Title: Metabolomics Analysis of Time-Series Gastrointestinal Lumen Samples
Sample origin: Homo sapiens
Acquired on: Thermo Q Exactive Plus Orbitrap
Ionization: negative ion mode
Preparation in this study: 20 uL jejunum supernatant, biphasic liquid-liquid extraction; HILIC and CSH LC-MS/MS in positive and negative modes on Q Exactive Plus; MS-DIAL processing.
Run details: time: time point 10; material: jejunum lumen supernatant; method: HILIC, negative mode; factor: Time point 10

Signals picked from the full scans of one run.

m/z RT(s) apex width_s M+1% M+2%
191.106 594 9.6e4 2 - -
241.093 594 1.1e5 3 12 -
135.047 595 5.4e5 4 - -
191.045 595 1.6e5 18 - -
191.101 595 9.6e4 1 - -
132.866 595 1.4e5 15 - -
112.984 595 4.1e5 4 - -
133.013 595 2.7e5 2 - -
191.104 595 1.6e5 9 5 -
75.007 595 1.1e5 9 - -
274.140 595 9.7e4 3 18 -
135.028 596 5.6e5 5 - -
545.150 597 2.0e5 27 29 -
331.983 597 3.1e5 22 - -
665.213 597 2.5e5 2 25 9
711.219 597 1.7e5 3 30 9
135.028 598 5.4e5 2 - -
135.047 598 4.6e5 7 - -
112.984 598 4.0e5 3 4 -
404.203 598 1.4e5 4 19 -
232.129 598 1.2e5 2 - -
89.023 599 3.7e5 5 - -
259.043 600 3.2e5 13 10 -
191.101 600 1.4e5 2 - -
135.028 600 4.8e5 2 - -
405.100 600 4.5e5 10 20 -
133.013 600 3.2e5 2 - -
259.140 600 1.0e5 4 14 -
75.007 601 1.2e5 13 - -
193.059 601 2.6e5 27 12 -
191.065 601 1.8e5 28 - -
243.041 602 3.0e5 3 5 8
239.016 602 6.7e5 3 6 9
112.984 602 3.9e5 4 - -
191.007 603 1.6e5 5 - -
135.028 603 6.6e5 3 - -
133.013 603 4.8e5 2 6 -
194.926 604 4.9e5 2 - -
405.117 604 4.4e5 2 13 -
98.954 604 2.9e5 3 - -
